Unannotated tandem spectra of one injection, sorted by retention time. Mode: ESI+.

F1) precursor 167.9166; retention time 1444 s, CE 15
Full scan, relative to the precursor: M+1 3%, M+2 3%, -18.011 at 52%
DOMINANT (above 50% of base peak): 155.625. INTERMEDIATE (10-50%): 122.958; 122.967; 144.901.

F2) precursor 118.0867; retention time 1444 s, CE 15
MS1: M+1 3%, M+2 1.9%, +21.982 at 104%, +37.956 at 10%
DOMINANT (above 50% of base peak): 118.082.

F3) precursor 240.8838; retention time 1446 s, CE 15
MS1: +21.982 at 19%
DOMINANT (above 50% of base peak): 133.910; 140.896; 145.101; 151.876; 152.910; 178.916; 185.910. INTERMEDIATE (10-50%): 166.930; 172.862; 222.101.

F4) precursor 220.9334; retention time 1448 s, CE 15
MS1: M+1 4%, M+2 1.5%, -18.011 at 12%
DOMINANT (above 50% of base peak): 103.053; 132.906; 148.911; 195.100; 205.123. INTERMEDIATE (10-50%): 111.893; 122.096; 134.909; 151.920; 209.045.

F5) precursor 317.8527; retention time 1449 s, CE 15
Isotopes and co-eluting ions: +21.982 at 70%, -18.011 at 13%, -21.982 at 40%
DOMINANT (above 50% of base peak): 149.048; 172.862; 172.899; 213.873. INTERMEDIATE (10-50%): 138.026; 187.057; 194.869; 215.872; 233.839; 234.107.

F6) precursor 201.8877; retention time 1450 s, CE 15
DOMINANT (above 50% of base peak): 102.092; 124.972; 149.907. INTERMEDIATE (10-50%): 116.908; 122.969; 125.019; 133.905; 148.907; 172.909; 175.089.

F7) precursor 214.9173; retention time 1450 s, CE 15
DOMINANT (above 50% of base peak): 128.050. INTERMEDIATE (10-50%): 105.074; 125.011; 141.015; 149.908; 150.907; 150.914; 155.861; 200.065; 200.121.

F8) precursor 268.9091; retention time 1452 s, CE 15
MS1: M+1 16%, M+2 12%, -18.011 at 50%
DOMINANT (above 50% of base peak): 137.871; 140.956; 146.175; 150.913; 182.932; 210.882; 212.886; 212.937; 225.912; 229.831.

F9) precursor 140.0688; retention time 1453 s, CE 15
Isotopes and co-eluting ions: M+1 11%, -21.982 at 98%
DOMINANT (above 50% of base peak): 111.141; 140.070.

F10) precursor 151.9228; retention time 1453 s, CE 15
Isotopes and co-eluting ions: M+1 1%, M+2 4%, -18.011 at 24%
DOMINANT (above 50% of base peak): 134.941.

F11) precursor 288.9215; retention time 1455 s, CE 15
DOMINANT (above 50% of base peak): 189.868; 193.889; 204.861; 211.869; 212.871; 212.887; 214.865; 251.829. INTERMEDIATE (10-50%): 156.065; 197.197.

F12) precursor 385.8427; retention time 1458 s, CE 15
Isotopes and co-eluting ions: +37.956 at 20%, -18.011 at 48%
DOMINANT (above 50% of base peak): 135.923; 254.847; 260.853; 274.861; 276.829; 299.084; 318.797; 325.822; 325.837; 351.747.

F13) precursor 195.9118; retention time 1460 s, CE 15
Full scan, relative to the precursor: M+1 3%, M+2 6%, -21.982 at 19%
DOMINANT (above 50% of base peak): 121.954; 182.109. INTERMEDIATE (10-50%): 101.038; 132.908; 133.938; 138.921; 138.964; 149.897; 182.099.

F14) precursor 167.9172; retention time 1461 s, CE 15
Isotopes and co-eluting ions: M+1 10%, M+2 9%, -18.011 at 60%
DOMINANT (above 50% of base peak): 116.929; 127.952; 132.901; 134.944; 135.992; 140.053; 164.003; 166.072.

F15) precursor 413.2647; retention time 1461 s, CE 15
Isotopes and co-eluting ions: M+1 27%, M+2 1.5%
DOMINANT (above 50% of base peak): 267.801; 311.832; 355.768; 356.163; 413.266. INTERMEDIATE (10-50%): 189.013; 322.796; 353.809; 357.797; 382.998.

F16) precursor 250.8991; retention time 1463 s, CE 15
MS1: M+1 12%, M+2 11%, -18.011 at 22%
DOMINANT (above 50% of base peak): 142.856. INTERMEDIATE (10-50%): 112.923; 132.901; 132.905; 149.903; 149.908; 166.922; 169.933; 199.932; 211.905.

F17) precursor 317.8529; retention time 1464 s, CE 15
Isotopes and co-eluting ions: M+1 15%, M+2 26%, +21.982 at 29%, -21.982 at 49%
DOMINANT (above 50% of base peak): 132.904; 156.891; 173.872; 191.866; 208.869; 215.827; 232.873; 235.830; 273.829; 276.875.

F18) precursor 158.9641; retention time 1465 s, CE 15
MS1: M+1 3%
DOMINANT (above 50% of base peak): 116.929.

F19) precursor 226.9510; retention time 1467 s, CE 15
DOMINANT (above 50% of base peak): 106.065; 116.932; 132.903; 148.904; 149.905; 149.910; 150.918; 156.890. INTERMEDIATE (10-50%): 108.021; 153.916.

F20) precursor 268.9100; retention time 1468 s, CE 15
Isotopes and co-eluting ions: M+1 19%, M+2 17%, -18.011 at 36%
DOMINANT (above 50% of base peak): 142.908; 160.066; 185.860; 187.834; 191.857; 195.020; 198.933; 230.793. INTERMEDIATE (10-50%): 135.004; 176.902.

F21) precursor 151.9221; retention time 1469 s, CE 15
DOMINANT (above 50% of base peak): 118.917; 127.442.

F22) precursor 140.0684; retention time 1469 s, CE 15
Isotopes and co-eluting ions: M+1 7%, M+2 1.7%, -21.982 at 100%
DOMINANT (above 50% of base peak): 100.960.

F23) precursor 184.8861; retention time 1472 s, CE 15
DOMINANT (above 50% of base peak): 122.960; 132.903; 132.909; 149.907. INTERMEDIATE (10-50%): 114.917; 114.922; 122.976; 132.882; 138.948; 150.908.

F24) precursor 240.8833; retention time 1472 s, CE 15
DOMINANT (above 50% of base peak): 132.904; 149.906; 150.910; 168.923; 171.861; 172.861; 176.906; 181.132; 205.872; 225.078.

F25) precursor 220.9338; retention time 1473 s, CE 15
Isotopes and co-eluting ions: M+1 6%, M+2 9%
DOMINANT (above 50% of base peak): 111.894; 133.910. INTERMEDIATE (10-50%): 130.893; 132.905; 133.905; 149.908; 150.911; 151.920; 165.909; 168.925.

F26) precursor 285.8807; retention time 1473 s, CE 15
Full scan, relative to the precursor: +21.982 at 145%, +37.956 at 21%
DOMINANT (above 50% of base peak): 209.874. INTERMEDIATE (10-50%): 210.874; 227.883. MINOR (below 10%): 194.914; 195.113; 210.882; 227.878; 250.897; 264.869; 273.113.

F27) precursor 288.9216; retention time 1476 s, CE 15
DOMINANT (above 50% of base peak): 128.872; 132.904; 140.896; 172.859; 189.864; 193.873; 196.869; 226.880; 230.879; 249.850.

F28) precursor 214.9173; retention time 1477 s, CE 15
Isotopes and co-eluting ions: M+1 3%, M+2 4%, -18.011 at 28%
DOMINANT (above 50% of base peak): 127.136. INTERMEDIATE (10-50%): 102.034; 112.924; 130.915; 132.908; 135.903; 138.962; 149.910; 179.902; 213.069.

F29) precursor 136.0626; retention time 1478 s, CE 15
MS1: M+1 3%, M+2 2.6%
DOMINANT (above 50% of base peak): 116.931.

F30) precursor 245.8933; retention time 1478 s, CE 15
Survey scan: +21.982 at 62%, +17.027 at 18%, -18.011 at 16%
DOMINANT (above 50% of base peak): 139.864; 147.913; 152.997; 165.865; 170.903; 188.908; 190.072; 214.870; 216.052; 220.878.

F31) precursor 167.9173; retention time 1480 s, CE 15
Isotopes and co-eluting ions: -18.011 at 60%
DOMINANT (above 50% of base peak): 112.957; 116.929; 122.955; 132.960; 156.055. INTERMEDIATE (10-50%): 128.075.

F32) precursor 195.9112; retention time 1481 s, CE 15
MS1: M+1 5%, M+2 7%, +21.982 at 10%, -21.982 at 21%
DOMINANT (above 50% of base peak): 120.953; 156.960. INTERMEDIATE (10-50%): 119.010; 132.903; 134.906; 135.900; 152.920; 184.086.

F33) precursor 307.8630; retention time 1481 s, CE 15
DOMINANT (above 50% of base peak): 209.876; 227.883. INTERMEDIATE (10-50%): 209.869; 210.880; 211.879; 245.898; 248.909; 250.894; 250.901; 258.894.

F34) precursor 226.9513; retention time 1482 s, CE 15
DOMINANT (above 50% of base peak): 132.903; 149.904; 167.913. INTERMEDIATE (10-50%): 106.065; 130.126; 130.897; 133.912; 150.916; 167.870; 178.048.

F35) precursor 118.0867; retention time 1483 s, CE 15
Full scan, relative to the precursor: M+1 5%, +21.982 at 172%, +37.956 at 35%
DOMINANT (above 50% of base peak): 107.060.

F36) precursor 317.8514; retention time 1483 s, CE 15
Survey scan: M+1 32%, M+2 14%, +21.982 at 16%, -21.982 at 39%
DOMINANT (above 50% of base peak): 136.060; 145.873; 173.078; 186.877; 228.261; 254.789; 254.870; 282.880; 286.791. INTERMEDIATE (10-50%): 232.841.

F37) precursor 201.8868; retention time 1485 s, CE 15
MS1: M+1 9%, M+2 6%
DOMINANT (above 50% of base peak): 132.904; 145.913; 146.955; 178.135. INTERMEDIATE (10-50%): 137.895; 138.964; 144.896; 161.096; 173.912; 186.966.

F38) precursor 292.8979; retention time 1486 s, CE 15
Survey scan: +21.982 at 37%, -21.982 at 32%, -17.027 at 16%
DOMINANT (above 50% of base peak): 132.904; 186.884; 192.837; 192.867; 192.875; 209.872; 210.232; 227.890; 234.898; 242.873.

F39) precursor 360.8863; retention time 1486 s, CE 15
DOMINANT (above 50% of base peak): 164.922; 196.090; 224.911; 244.866; 248.857; 274.847; 280.849; 289.317; 290.823; 305.862.

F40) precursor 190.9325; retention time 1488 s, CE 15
DOMINANT (above 50% of base peak): 132.903. INTERMEDIATE (10-50%): 104.958; 116.935; 120.050; 133.896; 135.043; 142.907; 150.839; 150.913; 173.934.

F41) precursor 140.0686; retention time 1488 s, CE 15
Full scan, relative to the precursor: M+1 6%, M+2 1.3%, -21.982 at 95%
DOMINANT (above 50% of base peak): 100.955; 113.397; 131.747.

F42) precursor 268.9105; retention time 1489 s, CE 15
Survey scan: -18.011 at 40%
DOMINANT (above 50% of base peak): 120.954; 128.895; 141.070; 156.891; 157.104; 189.859; 192.870; 209.868; 211.883; 212.871.

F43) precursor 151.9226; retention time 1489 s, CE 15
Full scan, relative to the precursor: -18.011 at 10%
DOMINANT (above 50% of base peak): 116.936.

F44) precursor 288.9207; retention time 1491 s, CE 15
DOMINANT (above 50% of base peak): 172.863; 186.053; 210.875; 221.148; 229.875; 232.069. INTERMEDIATE (10-50%): 158.907; 211.893; 214.867; 226.826.

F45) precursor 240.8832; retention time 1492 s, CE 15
DOMINANT (above 50% of base peak): 122.948; 133.913; 135.900; 139.865; 152.898; 171.862; 173.087; 189.074; 193.987; 202.061.

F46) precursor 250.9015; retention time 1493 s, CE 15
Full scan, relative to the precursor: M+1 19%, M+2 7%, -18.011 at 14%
DOMINANT (above 50% of base peak): 133.902; 134.910; 150.915; 155.856; 191.919; 209.058; 223.980. INTERMEDIATE (10-50%): 133.913; 139.866; 191.132.

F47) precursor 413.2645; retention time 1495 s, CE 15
DOMINANT (above 50% of base peak): 162.941; 198.041; 206.833; 234.828; 265.816; 278.785; 290.763; 313.816; 333.777; 340.762.

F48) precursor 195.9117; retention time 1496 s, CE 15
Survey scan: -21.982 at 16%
DOMINANT (above 50% of base peak): 120.956; 132.904; 134.897; 136.899; 138.960; 138.964; 138.983; 149.910; 156.891; 158.972.

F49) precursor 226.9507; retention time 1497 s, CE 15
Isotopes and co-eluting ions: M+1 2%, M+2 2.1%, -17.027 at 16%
DOMINANT (above 50% of base peak): 132.904; 149.905; 156.889. INTERMEDIATE (10-50%): 133.907; 148.905; 149.910; 167.873; 167.917; 169.913; 190.938.

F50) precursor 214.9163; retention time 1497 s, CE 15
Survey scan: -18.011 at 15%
DOMINANT (above 50% of base peak): 132.908; 140.920; 167.916; 173.058; 201.049. INTERMEDIATE (10-50%): 140.896; 142.050; 149.908; 200.168; 204.833.

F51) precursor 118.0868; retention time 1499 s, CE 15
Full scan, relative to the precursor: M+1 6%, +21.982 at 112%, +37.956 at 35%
DOMINANT (above 50% of base peak): 110.316.

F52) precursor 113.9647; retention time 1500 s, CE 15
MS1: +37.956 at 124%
DOMINANT (above 50% of base peak): 103.924.

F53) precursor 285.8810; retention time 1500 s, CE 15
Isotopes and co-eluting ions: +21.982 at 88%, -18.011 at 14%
DOMINANT (above 50% of base peak): 209.873. INTERMEDIATE (10-50%): 171.859; 209.972; 210.874; 211.874; 227.884; 250.903. MINOR (below 10%): 171.006; 243.879; 250.894.

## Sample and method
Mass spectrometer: Waters SYNAPT G2-S
